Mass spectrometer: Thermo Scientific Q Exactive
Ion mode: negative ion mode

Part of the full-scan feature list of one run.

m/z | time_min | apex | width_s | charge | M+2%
550.896 | 5.97 | 8.7e5 | 5 | 1 | -
336.971 | 5.98 | 7.7e5 | 10 | - | -
408.911 | 5.98 | 6.4e5 | 7 | 1 | 38
157.054 | 6.03 | 3.4e6 | 4 | 1 | -
156.927 | 6.05 | 2.6e6 | 5 | - | -
157.053 | 6.05 | 1.9e6 | 6 | - | -
179.038 | 6.07 | 1.2e6 | 5 | 1 | 4
119.017 | 6.07 | 9.9e5 | 4 | - | -
159.965 | 6.07 | 6.2e5 | 6 | - | -
103.957 | 6.07 | 6.2e5 | 5 | - | -
147.947 | 6.08 | 1.9e6 | 6 | 1 | 47
73.029 | 6.08 | 6.6e5 | 17 | - | -
126.905 | 6.09 | 6.3e5 | 4 | - | -
157.054 | 6.12 | 8.3e5 | 5 | - | -
85.999 | 6.13 | 2.5e6 | 9 | 1 | -
105.989 | 6.14 | 9.6e6 | 9 | - | -
120.038 | 6.14 | 1.4e6 | 193 | - | -
134.865 | 6.14 | 1.4e6 | 5 | - | -
112.986 | 6.15 | 1.1e6 | 6 | 1 | -
83.025 | 6.15 | 9.7e5 | 10 | 1 | -
156.928 | 6.15 | 8.4e5 | 4 | - | -
118.005 | 6.15 | 7.7e5 | 10 | 1 | -
92.975 | 6.15 | 7.6e5 | 18 | - | -
136.863 | 6.15 | 7.6e5 | 5 | - | -
123.902 | 6.16 | 4.6e6 | 6 | - | -
132.868 | 6.16 | 2.9e6 | 5 | - | -
127.897 | 6.16 | 7.1e5 | 6 | - | -
125.900 | 6.17 | 1.6e6 | 7 | - | -
115.040 | 6.17 | 1.2e6 | 196 | - | -
125.899 | 6.18 | 1.0e6 | 7 | - | -
126.905 | 6.18 | 7.9e5 | 3 | - | -
134.866 | 6.18 | 7.6e5 | 6 | - | -
146.966 | 6.19 | 2.8e6 | 2 | - | -
162.940 | 6.19 | 8.4e5 | 5 | - | -
156.912 | 6.19 | 5.6e5 | 3 | - | -
179.038 | 6.20 | 4.9e6 | 3 | 1 | 3
119.017 | 6.20 | 4.2e6 | 2 | - | -
238.994 | 6.20 | 3.7e6 | 4 | 1 | 7
99.006 | 6.20 | 1.3e6 | 3 | - | -
127.997 | 6.20 | 9.3e5 | 2 | - | -
143.991 | 6.21 | 4.3e6 | 4 | - | -
320.997 | 6.21 | 3.9e6 | 4 | 1 | 6
155.002 | 6.21 | 1.8e6 | 15 | - | -
140.963 | 6.22 | 7.8e6 | 3 | 1 | -
403.000 | 6.22 | 2.4e6 | 3 | 1 | 8
485.003 | 6.22 | 1.4e6 | 4 | 1 | 10
142.996 | 6.22 | 5.2e5 | 6 | - | -
567.006 | 6.23 | 9.9e5 | 3 | - | -
410.987 | 6.23 | 8.0e5 | 25 | - | -
304.850 | 6.23 | 6.8e5 | 3 | - | -
116.972 | 6.24 | 2.5e6 | 4 | - | -
127.997 | 6.24 | 2.4e6 | 6 | - | -
223.127 | 6.24 | 1.9e6 | 2 | - | -
305.194 | 6.24 | 1.4e6 | 2 | 1 | -
738.999 | 6.24 | 9.1e5 | 20 | 1 | -
649.009 | 6.24 | 5.3e5 | 4 | - | -
141.017 | 6.25 | 1.4e9 | 24 | 1 | -
144.024 | 6.25 | 6.7e5 | 10 | - | -
127.001 | 6.26 | 3.9e6 | 9 | - | -
291.007 | 6.26 | 1.0e6 | 16 | - | -
209.004 | 6.26 | 9.4e5 | 16 | - | -
768.020 | 6.26 | 8.2e5 | 16 | - | -
727.018 | 6.26 | 6.8e5 | 15 | - | -
879.545 | 6.26 | 8.6e5 | 7 | 2 | -
118.970 | 6.26 | 7.8e5 | 20 | - | -
225.026 | 6.26 | 6.4e5 | 14 | - | -
280.978 | 6.26 | 5.5e5 | 11 | - | -
879.043 | 6.27 | 5.8e6 | 8 | 1 | -
838.543 | 6.27 | 1.1e6 | 7 | 1 | -
686.017 | 6.27 | 6.9e5 | 15 | - | -
305.023 | 6.28 | 3.2e8 | 16 | 1 | 2
223.020 | 6.28 | 3.1e8 | 19 | - | -
387.026 | 6.28 | 2.0e8 | 13 | 1 | 2
469.029 | 6.28 | 1.1e8 | 12 | 1 | 2
551.032 | 6.28 | 6.5e7 | 11 | 1 | 3
633.035 | 6.28 | 3.9e7 | 10 | 1 | 3
715.038 | 6.28 | 2.3e7 | 10 | 1 | 5
797.041 | 6.28 | 1.1e7 | 9 | 1 | 5
756.039 | 6.28 | 2.9e6 | 9 | 2 | -
674.036 | 6.28 | 1.7e6 | 8 | 2 | -
797.543 | 6.28 | 1.3e6 | 6 | - | -
386.781 | 6.28 | 1.1e6 | 4 | - | -
715.539 | 6.28 | 9.6e5 | 8 | 1 | -
373.010 | 6.28 | 8.4e5 | 11 | - | -
468.702 | 6.28 | 5.4e5 | 4 | - | -
633.536 | 6.28 | 5.2e5 | 3 | - | -
961.046 | 6.29 | 2.7e6 | 7 | 1 | -
838.042 | 6.30 | 2.0e6 | 9 | 1 | -
920.045 | 6.30 | 1.3e6 | 7 | 2 | -
141.071 | 6.31 | 1.2e7 | 7 | 1 | -
305.193 | 6.31 | 1.8e6 | 3 | - | -
961.549 | 6.31 | 6.9e5 | 4 | - | -
224.023 | 6.32 | 2.1e7 | 19 | - | -
223.127 | 6.32 | 2.1e6 | 3 | 1 | -
387.272 | 6.32 | 9.2e5 | 7 | - | -
304.853 | 6.33 | 1.5e6 | 4 | - | -
222.913 | 6.34 | 2.0e6 | 3 | - | -
305.196 | 6.34 | 1.4e6 | 2 | - | -
143.023 | 6.34 | 1.1e6 | 20 | - | -
140.963 | 6.35 | 1.2e7 | 2 | 1 | -
225.024 | 6.35 | 3.7e6 | 19 | - | -
127.001 | 6.37 | 3.5e6 | 18 | - | -
223.126 | 6.37 | 1.9e6 | 3 | - | -
99.006 | 6.37 | 1.1e6 | 6 | - | -
143.021 | 6.38 | 1.2e7 | 24 | - | -
509.021 | 6.38 | 8.9e5 | 19 | 1 | -
645.015 | 6.38 | 8.0e5 | 7 | - | -
387.269 | 6.39 | 7.0e5 | 4 | - | -
141.071 | 6.40 | 1.1e7 | 3 | - | -
127.997 | 6.40 | 2.2e6 | 3 | - | -
223.127 | 6.40 | 1.9e6 | 3 | - | -
821.002 | 6.40 | 6.9e5 | 11 | - | -
809.021 | 6.40 | 5.2e5 | 16 | - | -
140.963 | 6.41 | 1.0e7 | 5 | 1 | -
222.912 | 6.41 | 1.7e6 | 7 | - | -
75.008 | 6.42 | 1.5e6 | 3 | - | -
223.126 | 6.42 | 1.5e6 | 7 | - | -
99.006 | 6.42 | 1.2e6 | 3 | - | -
119.017 | 6.43 | 1.4e6 | 6 | - | -
656.996 | 6.43 | 9.0e5 | 21 | - | -
141.071 | 6.44 | 9.7e6 | 5 | - | -
127.997 | 6.44 | 2.0e6 | 8 | - | -
305.196 | 6.44 | 1.0e6 | 7 | - | -
304.854 | 6.44 | 8.1e5 | 6 | - | -
903.004 | 6.44 | 6.0e5 | 19 | - | -
263.012 | 6.45 | 3.5e6 | 25 | 1 | -
345.015 | 6.45 | 3.3e6 | 24 | 1 | -
427.018 | 6.45 | 1.6e6 | 22 | 1 | -
99.006 | 6.45 | 1.2e6 | 3 | - | -
574.993 | 6.45 | 1.1e6 | 14 | - | -
492.990 | 6.45 | 7.0e5 | 22 | - | -
140.963 | 6.49 | 9.4e6 | 5 | - | -
141.071 | 6.49 | 9.2e6 | 4 | 1 | -
75.008 | 6.49 | 1.6e6 | 5 | - | -
105.989 | 6.49 | 1.2e6 | 7 | - | -
141.070 | 6.50 | 8.7e6 | 2 | 1 | -
181.009 | 6.51 | 2.8e6 | 19 | - | -
140.963 | 6.54 | 6.1e6 | 7 | - | -
119.017 | 6.54 | 3.0e6 | 7 | - | -
141.071 | 6.55 | 6.6e6 | 3 | - | -
99.006 | 6.55 | 1.6e6 | 6 | - | -
446.063 | 6.56 | 1.0e6 | 10 | - | -
225.994 | 6.56 | 7.6e5 | 15 | - | -
307.998 | 6.57 | 5.8e5 | 15 | - | -
200.054 | 6.59 | 8.2e6 | 11 | 1 | 1
282.057 | 6.59 | 1.7e6 | 10 | - | -
92.975 | 6.59 | 5.7e5 | 15 | - | -
390.001 | 6.59 | 5.4e5 | 15 | - | -
364.060 | 6.60 | 1.1e6 | 11 | - | -
85.999 | 6.60 | 5.9e5 | 5 | - | -
179.038 | 6.61 | 5.2e6 | 10 | 1 | 3
140.964 | 6.61 | 4.8e6 | 3 | - | -
143.991 | 6.62 | 5.8e6 | 16 | - | -
141.071 | 6.62 | 5.8e6 | 5 | - | -
118.051 | 6.63 | 1.1e7 | 14 | 1 | 1
119.017 | 6.63 | 4.9e6 | 5 | 1 | 4
259.091 | 6.63 | 8.3e5 | 5 | 1 | -
197.048 | 6.63 | 5.1e5 | 10 | - | -
203.028 | 6.64 | 3.8e6 | 5 | 1 | -
149.944 | 6.66 | 9.9e5 | 13 | - | -
147.946 | 6.69 | 2.1e6 | 13 | 1 | -
126.905 | 6.69 | 7.2e5 | 5 | - | -
156.991 | 6.70 | 2.3e6 | 21 | - | -
146.966 | 6.71 | 2.0e7 | 5 | 1 | 1
140.963 | 6.72 | 2.6e6 | 6 | - | -
217.003 | 6.73 | 1.0e6 | 14 | 1 | -
234.976 | 6.73 | 7.6e5 | 16 | - | -
132.868 | 6.74 | 2.1e6 | 6 | - | -
85.999 | 6.74 | 1.6e6 | 163 | - | -
125.899 | 6.74 | 1.1e6 | 10 | - | -
134.865 | 6.74 | 1.1e6 | 6 | - | -
134.866 | 6.74 | 7.2e5 | 6 | - | -
116.929 | 6.74 | 6.6e5 | 18 | - | -
141.071 | 6.75 | 1.7e6 | 3 | - | -
125.900 | 6.75 | 1.6e6 | 41 | - | -
136.863 | 6.75 | 5.1e5 | 6 | - | -
123.902 | 6.77 | 4.4e6 | 61 | - | -
127.897 | 6.77 | 6.7e5 | 59 | - | -
105.989 | 6.78 | 8.4e6 | 193 | - | -
245.043 | 6.85 | 6.3e5 | 6 | 1 | -
145.014 | 6.86 | 3.1e6 | 9 | 1 | 1
184.025 | 6.89 | 5.5e5 | 9 | 1 | -
96.045 | 6.90 | 5.4e5 | 9 | 1 | -
140.035 | 6.90 | 5.0e5 | 9 | 1 | -
140.963 | 6.91 | 5.0e5 | 2 | - | -
74.024 | 6.96 | 2.5e6 | 19 | 1 | -
165.019 | 7.03 | 9.2e5 | 10 | 1 | -
129.019 | 7.03 | 6.9e5 | 8 | 1 | -
119.017 | 7.07 | 5.1e5 | 6 | - | -
227.065 | 7.10 | 1.5e6 | 23 | 1 | -
195.051 | 7.13 | 4.1e6 | 14 | 1 | 2
230.039 | 7.13 | 1.8e6 | 23 | 1 | -
118.005 | 7.13 | 7.8e5 | 449 | - | -
145.062 | 7.17 | 4.7e7 | 18 | 1 | 1
128.035 | 7.17 | 1.3e6 | 18 | 1 | -
127.051 | 7.18 | 2.3e6 | 18 | - | -
313.113 | 7.18 | 1.5e6 | 15 | 1 | -
146.065 | 7.30 | 1.3e6 | 7 | - | -
104.035 | 7.33 | 8.6e6 | 23 | - | -
145.014 | 7.35 | 6.7e6 | 9 | 1 | 1
101.024 | 7.35 | 1.6e6 | 12 | 1 | -
184.025 | 7.39 | 1.0e6 | 8 | 1 | -
96.045 | 7.39 | 9.4e5 | 8 | 1 | -
140.035 | 7.39 | 9.2e5 | 8 | 1 | -
138.020 | 7.41 | 5.4e5 | 57 | 1 | -
189.013 | 7.42 | 6.4e5 | 24 | - | -
214.048 | 7.50 | 5.9e5 | 17 | - | -
119.018 | 7.58 | 5.4e5 | 4 | - | -
115.004 | 7.59 | 5.2e6 | 10 | 1 | 1
316.116 | 7.62 | 2.0e6 | 17 | 1 | 1
188.056 | 7.62 | 1.5e6 | 10 | 1 | -
242.080 | 7.65 | 5.1e5 | 17 | 1 | -
174.088 | 7.75 | 5.3e5 | 20 | 1 | -
117.019 | 7.77 | 1.7e6 | 13 | - | -
123.989 | 7.86 | 5.6e5 | 147 | - | -
119.017 | 7.94 | 5.7e5 | 26 | - | -
214.048 | 8.00 | 3.5e6 | 19 | 1 | 1
152.002 | 8.00 | 8.1e5 | 19 | 1 | -
103.004 | 8.01 | 9.8e5 | 16 | - | -
255.233 | 8.08 | 1.2e6 | 93 | - | -
283.264 | 8.08 | 7.6e5 | 83 | - | -
188.056 | 8.13 | 3.1e6 | 7 | 1 | 1
179.056 | 8.16 | 1.8e6 | 16 | 1 | -
242.052 | 8.16 | 7.6e5 | 14 | 1 | -
119.017 | 8.16 | 5.4e5 | 6 | - | -
239.077 | 8.17 | 1.9e6 | 16 | - | -
193.035 | 8.19 | 5.4e5 | 9 | 1 | -
242.176 | 8.19 | 5.2e5 | 93 | - | -
231.023 | 8.21 | 8.1e5 | 19 | - | -
117.019 | 8.22 | 4.2e6 | 7 | 1 | -
168.028 | 8.23 | 7.5e5 | 21 | - | -
147.030 | 8.27 | 1.9e6 | 7 | 1 | -
83.025 | 8.28 | 1.5e6 | 365 | 1 | -
132.868 | 8.29 | 5.5e5 | 19 | - | -
114.936 | 8.34 | 1.3e6 | 9 | - | -
119.017 | 8.37 | 5.4e5 | 3 | 1 | -
288.120 | 8.38 | 3.0e6 | 8 | 1 | 1
103.004 | 8.38 | 2.0e6 | 26 | - | -
166.014 | 8.38 | 6.4e5 | 16 | 1 | -
146.046 | 8.39 | 3.7e7 | 9 | 1 | 1
128.035 | 8.39 | 2.7e6 | 9 | 1 | -
102.056 | 8.40 | 3.4e6 | 9 | 1 | -
307.080 | 8.40 | 9.5e5 | 7 | - | -
315.081 | 8.40 | 9.1e5 | 9 | 1 | -
123.902 | 8.43 | 1.1e7 | 51 | 1 | 79
127.897 | 8.43 | 1.7e6 | 51 | - | -
114.936 | 8.44 | 1.3e6 | 6 | - | -
116.935 | 8.46 | 6.8e5 | 468 | - | -
133.014 | 8.50 | 7.1e7 | 11 | 1 | 1
306.076 | 8.50 | 1.9e7 | 11 | 1 | 4
115.004 | 8.50 | 4.8e6 | 12 | 1 | -
98.025 | 8.50 | 1.7e6 | 18 | 1 | -
236.988 | 8.50 | 5.3e5 | 15 | - | -
328.058 | 8.53 | 1.2e6 | 18 | - | -
132.965 | 8.53 | 5.7e5 | 4 | 1 | -
119.017 | 8.53 | 5.5e5 | 4 | - | -
307.080 | 8.57 | 1.3e6 | 5 | - | -
114.936 | 8.57 | 1.3e6 | 8 | - | -
132.030 | 8.62 | 2.1e6 | 15 | - | -
160.061 | 8.64 | 8.8e5 | 9 | 1 | -
119.017 | 8.67 | 5.6e5 | 14 | - | -
146.966 | 8.78 | 3.2e6 | 16 | - | -
217.003 | 8.84 | 6.1e5 | 59 | - | -
119.017 | 8.84 | 5.4e5 | 3 | - | -
304.115 | 8.89 | 6.0e5 | 9 | 1 | -
174.937 | 9.05 | 5.4e5 | 5 | - | -
96.960 | 9.06 | 4.3e7 | 6 | 1 | 4
194.927 | 9.06 | 1.0e7 | 4 | 1 | 9
216.909 | 9.06 | 1.5e6 | 7 | - | -
110.985 | 9.17 | 1.4e6 | 11 | 1 | -
78.959 | 9.18 | 5.4e5 | 15 | - | -
382.550 | 9.20 | 8.1e5 | 6 | 2 | -
346.056 | 9.23 | 9.0e5 | 8 | 1 | -
606.074 | 9.26 | 2.4e6 | 5 | 1 | 4
302.533 | 9.26 | 7.1e5 | 5 | 2 | -
171.006 | 9.30 | 6.6e6 | 8 | 1 | -
270.932 | 9.30 | 6.5e5 | 7 | 1 | -
88.988 | 9.31 | 7.5e5 | 50 | - | -
662.102 | 9.32 | 2.2e6 | 8 | 1 | 4
158.939 | 9.33 | 6.2e5 | 21 | - | -
333.059 | 9.34 | 8.1e5 | 7 | 1 | -
119.017 | 9.35 | 6.8e5 | 17 | - | -
300.049 | 9.47 | 9.0e5 | 8 | 1 | -
323.028 | 9.50 | 1.5e6 | 8 | 1 | 2
173.009 | 9.51 | 3.9e6 | 7 | 1 | 1
129.019 | 9.51 | 1.0e6 | 7 | 1 | -
565.048 | 9.53 | 3.1e6 | 7 | 1 | 5
275.125 | 9.70 | 9.3e5 | 8 | 1 | -
119.017 | 9.80 | 7.0e5 | 29 | - | -
426.022 | 9.81 | 1.8e6 | 13 | 1 | 2
191.020 | 9.86 | 4.6e6 | 17 | 1 | -
166.975 | 9.86 | 8.1e5 | 9 | - | -
259.022 | 9.89 | 1.1e6 | 15 | 1 | 2
116.929 | 9.96 | 3.5e6 | 18 | - | -
158.939 | 9.96 | 6.6e5 | 16 | - | -
134.895 | 9.97 | 1.1e6 | 17 | - | -
194.906 | 9.98 | 1.7e6 | 18 | - | -
119.017 | 10.13 | 7.0e5 | 28 | - | -
146.966 | 10.30 | 2.0e6 | 50 | - | -
191.020 | 10.45 | 7.5e6 | 8 | 1 | 1
184.985 | 10.48 | 5.5e5 | 21 | - | -
96.960 | 10.50 | 5.3e5 | 2 | - | -
505.988 | 10.51 | 6.1e6 | 15 | 1 | 3
579.027 | 10.51 | 1.3e6 | 6 | 1 | 4
426.022 | 10.51 | 1.1e6 | 16 | - | -
252.490 | 10.51 | 6.6e5 | 15 | - | -
259.022 | 10.56 | 1.0e6 | 11 | 1 | -
96.939 | 10.57 | 5.2e5 | 4 | - | -
97.000 | 10.59 | 6.9e5 | 3 | - | -
96.961 | 10.59 | 5.5e5 | 4 | - | -
119.017 | 10.59 | 5.1e5 | 11 | - | -
97.000 | 10.62 | 6.3e5 | 3 | - | -
96.970 | 10.67 | 7.7e7 | 42 | 1 | -
194.946 | 10.67 | 7.1e6 | 37 | - | -
156.991 | 10.67 | 1.6e6 | 58 | - | -
176.936 | 10.68 | 2.6e6 | 36 | - | -
78.959 | 10.70 | 1.2e7 | 42 | - | -
178.973 | 10.71 | 5.7e5 | 318 | - | -
273.002 | 10.72 | 2.1e6 | 9 | 1 | 2
98.974 | 10.72 | 6.8e5 | 38 | - | -
370.978 | 10.72 | 5.6e5 | 9 | 1 | -
97.000 | 10.76 | 7.4e5 | 6 | - | -
390.900 | 10.79 | 1.1e6 | 32 | - | -
96.939 | 10.80 | 7.4e5 | 11 | - | -
96.961 | 10.80 | 5.5e5 | 5 | - | -
292.923 | 10.84 | 3.1e6 | 40 | - | -
196.895 | 10.85 | 1.2e6 | 46 | - | -
97.000 | 10.86 | 6.5e5 | 6 | - | -
96.961 | 10.87 | 6.0e5 | 6 | - | -
96.961 | 10.96 | 5.9e5 | 5 | - | -
97.000 | 10.97 | 5.7e5 | 5 | - | -
119.017 | 10.99 | 5.5e5 | 4 | - | -
96.961 | 11.00 | 6.0e5 | 12 | - | -
125.900 | 11.01 | 3.4e6 | 4 | - | -
482.961 | 11.08 | 5.0e5 | 17 | 1 | 4
131.083 | 11.12 | 1.8e6 | 48 | 1 | -
114.936 | 11.20 | 9.8e5 | 7 | - | -
114.936 | 11.32 | 9.6e5 | 2 | - | -
242.080 | 11.38 | 2.2e6 | 39 | 1 | -
168.043 | 11.40 | 8.0e5 | 40 | - | -
114.936 | 11.44 | 1.1e6 | 7 | - | -
119.017 | 11.44 | 5.7e5 | 12 | - | -
114.936 | 11.47 | 1.1e6 | 2 | - | -
333.028 | 11.60 | 1.3e6 | 12 | 2 | -
611.144 | 11.60 | 1.1e6 | 15 | 1 | 3
305.069 | 11.60 | 9.8e5 | 8 | 2 | -
119.017 | 11.60 | 6.2e5 | 26 | - | -
334.026 | 11.60 | 6.1e5 | 10 | 2 | -
667.064 | 11.62 | 1.1e6 | 13 | 1 | 43
125.900 | 11.63 | 4.6e6 | 110 | - | -
114.936 | 11.64 | 1.1e6 | 17 | - | -
114.936 | 11.84 | 9.4e5 | 5 | - | -
114.936 | 11.92 | 9.2e5 | 5 | - | -
119.018 | 12.04 | 5.9e5 | 3 | - | -
119.017 | 12.13 | 5.9e5 | 3 | - | -
159.965 | 12.26 | 8.3e5 | 156 | - | -
119.017 | 12.36 | 6.2e5 | 22 | - | -
145.098 | 12.44 | 5.9e6 | 23 | - | -
114.936 | 12.47 | 1.1e6 | 35 | - | -
114.936 | 12.54 | 1.2e6 | 4 | - | -
119.018 | 12.60 | 5.2e5 | 4 | - | -
114.936 | 12.65 | 1.2e6 | 8 | - | -
114.936 | 12.75 | 1.2e6 | 5 | - | -
115.004 | 12.89 | 5.3e5 | 32 | 1 | -
103.004 | 12.93 | 5.7e5 | 10 | 1 | -
119.017 | 12.94 | 6.0e5 | 16 | - | -
114.936 | 12.98 | 1.3e6 | 105 | - | -
88.988 | 12.99 | 9.4e5 | 14 | 1 | -
96.960 | 13.05 | 1.2e6 | 9 | - | -
292.923 | 13.12 | 5.7e5 | 33 | - | -
196.895 | 13.13 | 1.2e6 | 21 | - | -
125.900 | 13.53 | 2.8e6 | 10 | - | -
121.031 | 13.56 | 1.7e6 | 325 | - | -
119.017 | 13.82 | 7.9e5 | 51 | - | -
121.031 | 13.83 | 1.7e6 | 19 | - | -
119.018 | 14.23 | 7.0e5 | 3 | - | -
121.031 | 14.68 | 1.7e6 | 35 | - | -
119.018 | 14.74 | 7.5e5 | 4 | - | -
194.906 | 14.77 | 9.1e5 | 121 | - | -
146.966 | 15.10 | 9.0e5 | 86 | - | -
119.017 | 15.11 | 8.1e5 | 64 | - | -
114.936 | 15.14 | 1.1e6 | 35 | - | -
235.953 | 15.14 | 7.3e5 | 93 | - | -
119.017 | 15.26 | 7.3e5 | 4 | - | -
147.946 | 15.28 | 1.5e6 | 376 | - | -
114.936 | 15.28 | 1.3e6 | 11 | - | -
149.945 | 15.28 | 7.4e5 | 377 | - | -
166.014 | 15.32 | 9.6e5 | 2 | - | -
109.041 | 15.32 | 8.5e5 | 2 | - | -
103.957 | 15.32 | 5.5e5 | 306 | - | -
75.008 | 15.33 | 6.4e6 | 4 | 1 | -
134.047 | 15.33 | 4.9e6 | 8 | 1 | -
125.900 | 15.33 | 4.2e6 | 101 | - | -
121.030 | 15.33 | 2.1e6 | 57 | - | -
103.040 | 15.33 | 1.4e6 | 4 | 1 | -
157.087 | 15.33 | 9.8e5 | 8 | 1 | -
92.975 | 15.33 | 9.6e5 | 5 | - | -
117.020 | 15.33 | 7.6e5 | 14 | - | -
98.025 | 15.33 | 6.6e5 | 8 | - | -
95.025 | 15.33 | 5.6e5 | 5 | - | -
